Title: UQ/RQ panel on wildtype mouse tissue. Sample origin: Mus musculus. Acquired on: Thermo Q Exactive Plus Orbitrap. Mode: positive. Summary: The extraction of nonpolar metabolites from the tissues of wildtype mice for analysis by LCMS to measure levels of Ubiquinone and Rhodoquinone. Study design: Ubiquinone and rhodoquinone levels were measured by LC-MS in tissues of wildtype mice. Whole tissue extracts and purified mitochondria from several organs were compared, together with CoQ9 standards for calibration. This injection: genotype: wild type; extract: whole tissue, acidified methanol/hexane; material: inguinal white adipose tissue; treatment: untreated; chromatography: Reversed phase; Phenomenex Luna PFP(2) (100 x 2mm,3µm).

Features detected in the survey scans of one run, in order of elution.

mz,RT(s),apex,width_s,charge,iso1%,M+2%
699.4,301,1.1e4,16,-,-,-
787.6,302,4.5e4,10,-,-,-
809.7,302,4.1e4,3,-,-,-
819.7,302,2.7e4,4,-,-,-
694.6,302,2.5e4,3,-,-,-
725.6,302,2.2e4,5,-,-,-
695.6,302,1.9e4,2,1,41,-
796.7,302,1.6e4,4,-,-,-
855.2,302,1.3e4,3,-,-,-
984.3,302,9.9e3,7,-,-,-
671.6,302,9.8e3,4,-,-,-
741.5,303,3.9e4,4,1,59,-
720.6,303,2.4e4,2,1,56,-
732.7,303,2.1e4,4,-,-,-
740.5,303,1.2e4,4,-,-,-
602.5,303,4.5e4,3,-,-,-
715.5,303,4.0e4,4,-,-,-
689.5,303,2.3e4,5,-,-,-
780.7,303,2.2e4,4,-,-,-
623.5,303,1.4e4,5,-,-,-
670.6,303,1.3e4,7,-,-,-
716.5,304,3.7e4,5,-,-,-
657.5,304,2.7e4,23,-,-,-
884.2,304,1.6e4,2,-,-,-
698.8,304,1.2e4,14,-,-,-
606.6,304,3.3e4,4,-,-,-
637.4,304,1.4e4,22,-,-,-
651.6,304,9.7e3,10,-,-,-
652.6,305,2.1e4,6,-,-,-
821.7,305,2.1e4,10,-,-,-
646.8,305,1.5e4,25,-,-,-
656.5,305,1.4e4,7,-,-,-
617.5,306,4.0e4,3,-,-,-
639.7,306,2.4e4,3,1,49,-
750.5,306,2.3e4,30,1,73,-
887.2,306,2.1e4,8,-,-,-
613.2,306,1.8e4,2,-,-,-
704.5,306,1.5e4,9,-,-,-
739.6,306,3.2e4,4,-,-,-
913.2,306,2.0e4,7,-,-,-
996.8,306,1.2e4,11,-,-,-
833.7,307,3.8e4,4,-,-,-
900.2,307,1.9e4,9,-,-,-
991.7,307,1.6e4,10,-,-,-
668.5,307,1.3e4,20,-,-,-
724.5,307,9.8e3,9,-,-,-
964.8,307,3.6e4,6,-,-,-
644.5,307,3.2e4,23,-,-,-
659.5,307,2.4e4,6,-,-,-
635.6,307,2.2e4,5,1,35,-
983.3,307,2.0e4,44,-,-,-
810.1,307,1.2e4,4,-,-,-
888.2,307,1.1e4,10,-,-,-
804.7,308,3.0e4,7,-,-,-
613.5,308,2.9e4,4,-,-,-
780.7,308,1.7e4,4,-,-,-
800.7,308,1.5e4,9,-,-,-
693.6,308,1.2e4,2,-,-,-
764.7,308,1.1e4,4,-,-,-
778.7,309,3.4e4,5,1,47,-
974.7,309,3.3e4,10,-,-,-
710.6,309,1.9e4,5,1,62,-
797.7,309,1.8e4,12,-,-,-
752.6,309,9.3e3,5,-,-,-
992.8,310,3.5e4,4,1,64,-
650.6,310,2.4e4,7,-,-,-
781.6,310,1.4e4,6,-,-,-
700.6,310,1.2e4,15,-,-,-
746.7,311,1.4e4,10,-,-,-
997.8,311,1.4e4,2,-,-,-
771.6,311,1.3e4,20,-,-,-
982.3,311,2.7e4,49,-,-,-
974.8,311,2.1e4,7,-,-,-
618.6,313,4.4e4,2,-,-,-
932.8,314,4.5e4,6,-,-,-
824.7,314,3.4e4,10,-,-,-
637.6,314,3.3e4,3,-,-,-
621.6,314,2.2e4,4,-,-,-
782.7,314,1.4e4,15,-,-,-
656.5,314,1.3e4,10,-,-,-
743.5,314,1.1e4,2,-,-,-
638.7,315,4.7e4,4,-,-,-
966.8,315,2.3e4,4,-,-,-
745.6,315,1.4e4,10,-,-,-
662.7,315,1.3e4,16,-,-,-
624.6,315,1.1e4,8,-,-,-
645.6,315,9.3e3,4,-,-,-
678.7,315,1.2e4,10,-,-,-
748.7,315,9.4e3,4,-,-,-
821.7,316,2.9e4,4,-,-,-
743.5,316,1.2e4,5,-,-,-
764.7,316,8.9e3,8,-,-,-
801.7,317,3.6e4,3,-,-,-
803.7,317,2.3e4,3,-,-,-
659.5,317,1.9e4,9,-,-,-
757.6,317,1.6e4,7,-,-,-
817.7,317,3.0e4,3,-,-,-
766.5,317,2.4e4,4,-,-,-
812.7,317,1.8e4,7,-,-,-
667.4,317,1.7e4,14,-,-,-
